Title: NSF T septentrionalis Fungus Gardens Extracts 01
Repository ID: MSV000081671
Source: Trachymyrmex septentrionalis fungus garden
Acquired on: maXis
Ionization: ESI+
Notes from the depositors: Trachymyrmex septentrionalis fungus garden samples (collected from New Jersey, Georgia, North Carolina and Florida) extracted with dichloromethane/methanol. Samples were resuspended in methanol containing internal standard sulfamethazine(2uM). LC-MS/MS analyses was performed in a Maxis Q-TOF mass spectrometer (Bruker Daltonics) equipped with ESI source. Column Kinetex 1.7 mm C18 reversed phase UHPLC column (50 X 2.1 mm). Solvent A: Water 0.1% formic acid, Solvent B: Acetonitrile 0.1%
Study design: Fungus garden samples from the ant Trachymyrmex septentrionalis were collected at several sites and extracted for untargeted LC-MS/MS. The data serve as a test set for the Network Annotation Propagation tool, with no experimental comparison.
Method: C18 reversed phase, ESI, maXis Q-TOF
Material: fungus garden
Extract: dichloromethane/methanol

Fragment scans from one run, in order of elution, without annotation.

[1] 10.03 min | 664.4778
193.1228:10 257.2247:11 265.1733:5 278.1429:10 306.1368:8 316.1364:5 324.1446:10 339.2794:7 368.2827:5 374.2662:6 385.1714:5 440.2402:17 494.3328:5 508.3732:5 549.5026:7 552.3542:54 553.3702:10 563.5114:7 564.5023:7 661.4886:6 662.4830:8 664.4729:100

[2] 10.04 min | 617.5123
167.9924:15 275.1621:11 313.2739:22 315.2758:12 334.2459:16 335.2563:12 337.2328:17 341.1678:11 342.1320:10 366.2307:13 431.2278:15 448.2276:37 449.2375:28 450.2389:13 463.3498:12 517.3830:14 579.4163:12 579.5082:11 614.5262:11 615.4985:12 615.5450:11 617.5092:100

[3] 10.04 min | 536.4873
177.1365:9 193.1554:8 237.1064:10 239.1454:20 251.0429:9 281.2895:11 282.2787:100 283.2738:10 296.3060:9 300.0690:12 309.1023:25 355.0728:12 356.2873:10 364.1801:10 381.2817:9 405.3443:10 409.3077:7 419.1104:10 427.3463:10 458.3610:8 534.4986:10 534.5639:19

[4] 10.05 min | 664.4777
278.1435:11 290.2066:8 306.1262:7 307.1380:5 324.1429:11 362.1869:6 380.2086:7 396.2318:5 440.2277:16 446.3268:7 450.2870:5 492.3357:6 493.3448:7 508.3640:9 548.3864:6 552.3507:70 553.3578:16 554.3103:5 661.4520:7 662.5002:31 662.6559:5 664.4800:100

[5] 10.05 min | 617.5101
200.1249:7 218.1145:7 242.1891:7 290.2030:9 305.1695:12 315.2801:12 333.2437:15 335.2611:7 339.2907:7 448.2270:10 449.2393:15 472.4066:7 484.5078:7 514.4730:9 525.4675:7 542.2995:8 552.2341:7 599.5610:8 614.5743:7 614.6303:7 615.4625:8 617.5076:100

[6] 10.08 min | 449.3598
173.0820:4 179.0928:6 179.1365:9 262.2577:3 293.1172:5 293.1668:3 297.0617:5 301.0565:5 337.2301:15 338.2111:4 338.2374:11 349.3454:4 361.0426:4 447.2847:5 449.3625:100

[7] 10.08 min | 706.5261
278.1362:7 306.1352:7 324.1378:6 334.1349:10 352.1421:6 418.2615:9 436.2670:9 464.2636:6 482.2759:22 483.2775:9 530.3768:6 548.3879:6 563.5043:57 564.5087:33 565.5123:28 591.5362:6 594.4001:80 595.3981:31 596.4111:11 703.5099:9 704.5143:8 706.5251:100

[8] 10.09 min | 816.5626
265.1058:6 274.1535:4 283.1206:13 293.2115:4 339.2803:4 362.1637:6 395.2328:3 423.2918:4 521.3456:4 536.3618:5 644.4206:6 749.5093:4 754.5276:4 756.5428:10 757.5167:4 813.5529:7 813.6039:4 813.6628:4 814.5421:28 814.6437:6 815.0318:9 816.5574:100

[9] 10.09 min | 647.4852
177.0878:43 193.1209:14 265.1785:14 277.2122:17 309.2084:11 313.2721:9 335.2511:12 337.2337:10 378.2245:19 379.2280:8 406.2221:9 407.2771:29 507.3612:14 531.4194:8 559.3957:100 560.3999:56 561.4139:9 614.4801:9 629.4769:12 630.4786:18 645.4583:11 647.4827:51

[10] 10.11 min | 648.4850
177.0876:100 178.0932:34 190.1220:24 193.1180:69 194.1193:20 245.1187:20 265.1756:20 286.1400:76 287.1442:23 304.1548:22 309.2022:60 332.2231:17 337.2346:59 342.2104:17 360.2152:31 378.2269:96 379.2331:18 406.2254:35 469.3483:34 559.3978:52 560.4030:27 648.4834:33

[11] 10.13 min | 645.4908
177.0877:100 193.1204:41 226.1276:17 245.1191:21 261.2262:16 265.1774:27 286.1436:43 304.1548:46 309.2031:64 313.2768:19 322.1648:18 332.2271:25 337.2337:46 339.2856:17 360.2139:24 378.2279:77 379.2376:21 406.2202:31 469.3513:18 507.3666:16 559.3928:49 643.5224:34

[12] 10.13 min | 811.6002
281.1069:12 316.1559:27 320.1488:15 334.1658:10 335.1762:11 337.2707:55 338.2789:8 344.1495:12 360.1406:27 362.1619:100 363.1637:28 378.1560:13 380.1714:59 436.2305:9 521.4009:9 599.5118:14 600.5070:12 643.5237:11 644.5267:9 756.5300:8 809.5633:13 811.5962:14

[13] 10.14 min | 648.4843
177.0918:19 190.1219:20 226.1196:22 245.1191:19 265.1765:10 276.1559:16 286.1447:100 287.1457:16 304.1532:46 309.2012:16 322.1673:25 332.2247:19 337.2336:13 360.2155:15 378.2270:99 379.2295:25 406.2199:39 434.2886:13 490.3523:12 491.3524:12 536.3594:10 648.4842:12

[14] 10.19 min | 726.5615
182.0785:43 228.0839:95 237.0748:33 244.1312:38 246.1484:95 290.1364:70 291.1408:29 316.1180:33 318.1339:30 336.1489:100 337.1481:28 340.2107:95 358.2211:35 424.2725:28 424.3438:31 442.2788:65 452.3392:83 470.3511:47 479.3766:56 554.4069:51 666.5280:36 708.5828:52

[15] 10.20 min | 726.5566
211.0593:30 228.0872:100 237.0760:30 244.1330:49 246.1473:51 290.1385:89 294.2053:26 308.1486:21 318.1310:38 322.2039:31 336.1421:98 340.2089:94 341.2126:22 425.3277:23 442.2836:31 452.3354:88 470.3505:27 554.4070:69 555.4064:31 666.5255:49 667.5326:52 708.5911:25

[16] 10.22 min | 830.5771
215.0906:2 238.1392:3 251.1291:3 273.1873:2 277.1010:2 288.1584:3 334.1640:9 335.1677:4 346.1635:2 352.1815:3 367.2362:2 591.5382:3 718.4540:3 719.4539:2 768.5506:4 770.5521:8 771.5494:4 826.6005:3 827.6021:3 828.5456:7 828.6126:2 830.5738:100

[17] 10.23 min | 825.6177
233.1553:4 260.1660:4 270.1469:4 288.1559:9 306.1648:7 314.1402:4 316.1563:11 332.1524:8 334.1642:100 335.1673:9 350.1631:6 352.1753:29 353.1815:5 465.2960:4 480.3253:12 481.3358:8 498.3372:4 505.3627:4 577.5143:5 610.4627:8 611.4623:4 823.5712:11

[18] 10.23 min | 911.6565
217.1060:9 277.2130:6 314.1714:22 315.1754:7 316.2007:6 330.1711:5 332.1852:17 333.1835:12 342.1718:9 360.1808:21 361.1754:11 378.1899:100 379.1958:12 396.1975:23 397.2108:14 563.3810:6 572.3983:8 613.4807:7 855.5895:10 908.5698:6 909.6229:8 909.6930:5

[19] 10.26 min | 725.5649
193.1164:8 202.1199:18 237.0744:11 239.0875:11 244.1358:8 246.1466:11 248.1276:13 250.1453:11 266.1411:8 276.1202:8 290.1374:22 291.1496:8 294.1312:100 295.1373:9 312.1442:26 313.2708:9 336.1458:16 479.3811:9 549.4799:10 563.4921:9 666.5425:8 709.5844:9

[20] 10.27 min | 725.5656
202.1219:14 230.1157:10 234.1472:10 248.1286:18 250.1439:27 276.1288:13 279.2415:12 280.1558:12 290.1331:12 294.1329:100 295.1379:14 308.1475:26 312.1474:14 391.2798:10 537.4866:17 564.5081:11 577.5244:12 585.4850:18 603.5361:10 657.5107:10 708.5780:11 709.5732:15

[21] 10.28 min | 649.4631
213.0768:11 214.0785:4 230.0726:2 276.1593:3 304.1547:6 322.1635:2 335.2578:5 337.2687:7 339.2923:3 365.1955:3 407.2029:3 425.2034:2 477.3198:4 535.3229:6 536.3347:4 537.3392:28 538.3416:6 587.4277:3 588.4300:3 589.4379:6 647.4507:29 649.4651:100

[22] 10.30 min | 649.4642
211.0578:4 213.0743:12 240.1325:2 261.2147:4 337.2797:3 339.2863:2 350.1515:2 366.1919:4 378.2716:1 423.1946:2 425.2072:1 477.3144:4 478.3192:3 535.3207:7 536.3313:4 537.3355:17 538.3447:6 539.3470:2 589.4451:5 590.4472:2 647.4491:29 649.4647:100

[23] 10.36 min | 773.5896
195.0008:10 197.0761:4 299.0648:4 355.0738:3 491.3261:6 495.3770:3 496.3637:4 498.3793:9 512.3630:3 517.3471:14 518.3585:2 577.5215:7 578.5234:4 579.5200:3 580.5247:2 599.5001:7 603.5494:3 631.5562:4 735.5916:3 751.5840:3 771.5340:3 773.5897:100

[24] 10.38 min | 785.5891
184.0722:11 185.0738:5 189.1757:5 195.0061:12 209.0756:9 258.1025:4 277.2193:6 308.1467:15 309.1499:5 462.1847:4 482.3671:5 508.3990:8 509.3690:5 527.3994:4 529.3463:4 549.4625:4 575.5008:4 577.5283:6 611.4317:4 766.5850:4 783.5677:4 785.5870:100

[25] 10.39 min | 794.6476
193.1237:8 213.1098:36 265.2487:8 403.3146:11 467.3699:8 477.3625:24 495.3670:100 496.3719:41 497.3760:7 508.3903:8 509.3788:7 509.4254:10 603.5337:40 604.5405:17 734.5349:10 759.6042:24 760.6232:15 761.6272:8 766.5728:11 791.5256:17 792.5328:22 792.6022:10

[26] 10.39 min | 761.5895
184.0744:18 195.0026:15 211.0923:10 265.2495:5 353.3052:6 467.3998:5 481.3551:8 483.3788:7 484.3713:7 505.3524:20 506.3425:5 507.3701:13 573.4886:9 575.5031:7 577.5269:10 617.5501:17 618.5496:24 621.4891:10 622.4874:6 720.4597:5 759.5677:16 761.5916:100

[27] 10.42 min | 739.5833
216.1367:6 227.1289:5 234.1469:4 244.1336:5 251.0920:14 262.1441:25 263.1436:4 272.1237:4 280.1518:11 288.1241:7 290.1384:20 291.1459:4 306.1328:10 308.1492:100 309.1517:20 326.1609:8 483.3639:7 575.4248:8 576.4252:4 599.5026:11 600.5053:6 737.4728:74

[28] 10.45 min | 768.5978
236.1510:12 263.2327:8 313.2746:100 314.2785:10 337.2736:54 338.2739:22 339.2813:9 474.3792:69 475.3888:11 512.3561:17 575.4999:33 576.5082:11 577.5247:15 578.5245:9 680.5209:17 734.5911:63 735.5971:29 750.5807:41 751.5853:22 752.6002:7 766.5783:32 768.6055:10

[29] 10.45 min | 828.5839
263.1615:7 263.2372:13 313.2720:88 314.2785:35 337.2722:100 338.2760:25 339.2919:8 340.2130:9 351.1992:7 368.1969:7 389.2101:6 396.3324:6 477.3150:6 480.3300:14 481.3365:8 575.5023:64 576.5051:22 577.5215:8 785.6231:8 801.6302:7 825.5958:25 826.6166:11

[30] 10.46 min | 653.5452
190.1230:12 191.1062:3 192.1382:24 193.0847:3 193.1400:6 218.1157:5 220.0965:20 221.1048:5 225.0789:6 236.1268:15 238.1527:3 262.1067:53 263.1096:13 264.1230:100 265.1288:12 280.1196:23 282.1322:21 380.3183:4 432.2302:4 544.3627:36 545.3693:7 596.3792:6

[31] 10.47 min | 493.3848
269.1331:28 270.1430:5 381.2610:100 382.2637:13 493.3908:67

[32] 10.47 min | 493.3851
269.1356:18 381.2606:100 382.2659:18 493.3874:70

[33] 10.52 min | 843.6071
323.1571:7 339.1073:8 340.2060:4 367.1909:5 409.2913:5 440.2647:5 559.3573:5 563.3922:6 599.4956:7 603.5317:5 731.4725:5 761.6081:18 762.6201:10 783.5800:42 784.5871:9 785.5957:6 787.6162:4 809.5806:52 809.6792:5 810.5891:19 841.6115:31 843.6120:100

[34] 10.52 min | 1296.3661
225.0401:11 281.0536:8 295.0995:10 299.0605:35 300.0646:9 341.0153:8 355.0689:100 356.0723:47 357.0757:11 359.0238:25 360.0220:10 371.1031:71 372.0976:34 373.0972:21 429.0910:55 430.0893:34 431.0808:18 445.1189:54 446.1165:10 447.1160:22 448.1189:9 503.1092:10

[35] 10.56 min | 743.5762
195.0041:5 201.0553:5 264.1671:4 467.3823:5 468.3810:5 487.3461:10 489.3633:8 549.4955:4 550.5067:5 572.4795:6 573.4770:6 575.4272:9 576.4181:5 576.4435:7 599.4999:23 600.5024:22 603.5349:10 739.4786:5 740.4905:16 740.5560:9 741.4987:19 743.5762:100

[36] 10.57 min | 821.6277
227.1237:71 293.2128:53 313.2736:39 323.1647:35 339.2889:34 345.2195:46 417.2755:42 435.2821:36 483.3690:91 491.3788:35 493.3855:42 509.3900:86 547.4136:34 565.3073:38 565.4251:32 577.5154:100 578.5262:72 631.4922:45 651.4512:28 747.6278:42 817.6193:43 818.6196:30

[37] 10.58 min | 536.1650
221.0863:12 223.0715:9 239.0935:29 281.0515:100 281.2949:12 282.0609:13 282.2792:48 283.0467:16 299.0622:100 300.0623:48 301.0518:16 303.0161:10 326.9629:23 341.0202:8 343.0044:11 344.9758:37 345.9763:13 356.0669:9 359.0251:30 363.1714:13 415.0377:23 417.0367:11

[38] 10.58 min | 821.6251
217.1063:26 227.1231:28 265.2548:23 293.2080:83 305.1488:48 345.2169:33 417.2785:29 436.2879:19 477.2878:21 483.3681:59 491.3851:42 493.3906:34 507.3752:19 509.3774:100 510.3846:23 521.3467:33 577.5145:78 578.5264:22 747.6081:19 761.5905:31 818.6324:32 819.6114:20

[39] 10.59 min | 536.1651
191.0047:4 225.0409:8 239.0945:9 281.0515:19 281.2969:5 282.0517:5 282.2823:8 283.0393:9 283.2791:4 299.0590:100 299.3108:5 300.0604:18 301.0598:17 324.1475:4 326.9601:12 341.0179:6 344.9718:13 345.9751:7 359.0261:11 415.0412:8 416.0410:6 534.5034:5

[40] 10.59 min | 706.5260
177.0890:59 178.0856:11 193.1195:30 265.1768:67 299.0652:14 337.2325:34 338.2322:16 353.2689:15 425.3200:36 438.2892:15 448.3401:14 473.2760:10 497.3763:14 563.5040:28 565.3348:11 565.5169:11 594.3997:33 595.3904:25 596.4077:12 704.5365:12 704.5906:11 706.5206:100

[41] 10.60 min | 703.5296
177.0873:85 191.1059:8 193.1175:45 207.1275:8 265.1784:100 266.1819:19 281.2074:9 299.0609:11 337.2335:81 338.2393:22 356.0714:12 409.3012:9 425.3179:19 426.3290:14 470.3506:12 497.3799:14 550.4127:9 563.5002:31 573.4944:8 594.4039:14 701.6271:10 703.5209:10

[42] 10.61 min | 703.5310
177.0891:46 178.0903:8 193.1208:22 194.1151:9 265.1755:100 266.1809:12 285.0174:8 337.2345:44 341.0208:9 355.0670:15 356.0755:14 425.3218:14 429.0911:9 470.3602:11 497.3762:11 545.3528:8 563.5007:22 564.5162:11 565.5172:9 594.3894:22 603.5339:22 604.5441:8

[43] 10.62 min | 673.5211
177.0876:100 178.0871:9 193.1207:43 265.1758:70 266.1792:5 281.2072:5 337.2334:77 338.2373:16 353.2729:4 355.2449:3 425.3196:23 426.3288:4 497.3809:30 498.3842:5 558.3809:4 559.3807:3 575.5074:6 613.4946:4 670.5094:6 671.5097:4 673.5303:9

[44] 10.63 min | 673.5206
177.0866:80 177.1287:5 178.0918:15 193.1175:48 261.1460:5 261.2167:4 265.1770:84 266.1814:9 281.2023:5 305.1495:4 337.2336:100 338.2351:15 353.2679:7 355.2406:6 391.3011:6 425.3271:14 497.3799:22 498.3842:9 612.5057:4 670.4954:14 671.5072:4 673.5135:19

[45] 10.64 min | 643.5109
177.0880:100 178.0925:9 193.1197:87 194.1229:15 209.1498:12 255.2270:4 265.1795:8 310.3052:7 313.2734:4 337.2327:85 338.2387:19 353.2686:11 366.3633:3 497.3852:45 498.3838:15 640.6395:3 641.5078:3 641.6660:3

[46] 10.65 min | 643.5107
177.0874:97 178.0909:9 193.1180:68 194.1202:4 209.1511:4 265.1756:4 337.2341:100 338.2411:13 353.2701:12 474.4273:3 497.3790:45 498.3847:18

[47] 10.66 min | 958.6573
283.9613:2 293.1071:2 339.1093:5 370.1651:4 406.1858:6 407.1851:8 451.2378:2 462.2525:3 472.3688:2 603.5412:3 692.4697:3 783.4786:2 787.6127:2 897.6136:3 898.6372:7 899.6353:3 899.6942:2 954.7521:10 955.6334:3 955.7249:18 956.7027:15 958.6570:100

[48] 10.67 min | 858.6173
205.0895:9 231.0605:12 236.1290:13 257.8972:10 264.1022:10 267.1221:10 291.0905:11 293.1055:48 309.1024:18 311.1112:100 312.1082:14 335.2205:9 358.1671:9 367.1728:16 391.2773:17 441.2555:9 577.5315:17 597.4827:9 602.4076:14 855.6287:42 856.5891:21 858.6124:82

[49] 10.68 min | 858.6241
179.1028:10 195.0025:8 227.0749:9 247.0973:11 275.0867:16 291.0920:10 293.1012:23 293.1730:20 309.0956:19 311.1098:100 312.1117:26 329.1212:9 348.1422:8 367.1707:15 368.1841:10 385.1819:11 423.2646:10 701.3996:10 719.5104:8 855.6224:22 856.2120:9 856.6122:20

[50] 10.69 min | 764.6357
265.2500:21 288.1557:17 355.0705:18 465.3580:56 466.3602:47 474.3757:100 493.3869:77 494.3924:29 512.3644:24 575.5031:67 576.5056:37 577.5236:70 578.5189:39 625.5067:17 637.4802:16 652.5214:16 732.5733:23 734.5892:83 750.5963:77 761.5881:35 762.4898:30 762.5929:16

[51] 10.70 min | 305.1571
192.0748:12 196.8671:14 203.8728:9 228.8887:15 235.8934:13 246.1776:10 246.8839:18 305.1530:100

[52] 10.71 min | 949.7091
293.2079:9 294.2171:5 339.2849:5 367.2535:6 388.1714:7 406.1859:33 563.2285:11 601.5079:8 615.5015:5 618.5197:6 619.2930:13 629.4670:6 630.4860:9 631.4880:6 640.4970:5 667.4420:7 671.4771:5 675.3494:12 731.4271:12 945.6815:5 947.6959:13 949.7059:100

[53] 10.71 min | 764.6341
183.1357:22 236.1537:29 243.2079:21 307.2662:24 356.0658:27 370.1108:21 405.3035:20 465.3560:32 474.3764:93 493.3844:44 512.3592:29 575.5068:30 577.5168:30 578.5235:31 579.5358:21 588.4535:24 622.4792:23 734.5921:100 735.5983:45 750.5904:83 760.5698:34 762.5673:25

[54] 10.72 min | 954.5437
388.1762:7 406.1863:21 407.2098:6 415.1725:9 416.1879:7 563.2259:100 564.2296:54 565.2294:14 619.2883:42 620.2925:18 675.3535:52 676.3558:24 711.2755:7 731.4180:56 732.4205:19 733.4158:6 767.3345:9 823.4096:6 936.5330:5 950.7150:8 951.7209:7 952.7244:6

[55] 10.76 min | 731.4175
233.1274:15 279.1339:22 279.2499:18 293.2083:17 299.0488:15 328.0748:12 336.1826:11 389.1743:14 391.2541:73 409.2635:18 467.2314:29 474.3753:13 497.3174:12 521.3923:27 563.2229:20 570.3110:17 591.5303:100 592.5312:37 607.3855:18 651.5309:15 713.4321:14 731.4144:86

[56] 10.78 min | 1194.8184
563.2211:25 564.2242:19 619.3013:21 620.2765:22 675.3640:40 729.2911:100 730.2899:37 731.3249:20 731.4165:81 732.4183:47 785.3555:50 786.3603:55 787.3671:18 787.4775:27 841.4130:68 842.4223:24 897.4814:67 898.4905:29 899.6116:15 953.5382:22 954.5499:18 1194.8228:40

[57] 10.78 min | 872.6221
190.1251:3 237.1185:3 297.1420:3 313.2150:3 362.1612:3 363.1608:3 374.1954:5 379.1749:3 380.1694:4 395.2490:4 420.1988:6 472.2633:3 521.6367:3 532.3233:3 588.2176:3 661.4431:3 788.6140:3 812.6092:7 813.5910:4 869.6407:4 870.6058:16 872.6250:100

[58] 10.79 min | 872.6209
244.1682:3 277.0887:2 313.2055:2 316.1501:2 323.1146:2 362.1581:4 363.1670:2 364.1557:3 380.1665:3 420.2031:4 489.2845:2 576.5055:3 593.4483:2 810.5724:2 812.6027:7 813.5919:4 813.7140:2 869.6182:4 869.6550:5 870.6032:25 870.6934:2 872.6206:100

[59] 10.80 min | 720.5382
195.0021:6 239.2322:6 262.1431:8 366.1558:9 392.2825:6 393.2798:11 394.3194:6 452.3053:28 453.2900:5 504.3991:6 548.3829:9 549.3920:7 564.4163:16 565.4291:10 577.5115:26 578.5276:13 592.3649:6 603.5341:13 608.4161:25 609.4102:12 706.5179:5 720.5383:100

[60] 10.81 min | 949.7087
293.2073:8 337.2705:4 360.1844:5 387.1606:5 388.1764:8 404.1629:5 406.1843:18 461.2319:9 491.3708:5 563.2209:15 564.2166:5 575.5050:5 593.5148:6 601.5114:7 618.5178:9 619.2856:7 639.4877:5 654.4810:6 667.4387:6 945.7367:8 947.6771:7 949.7085:100
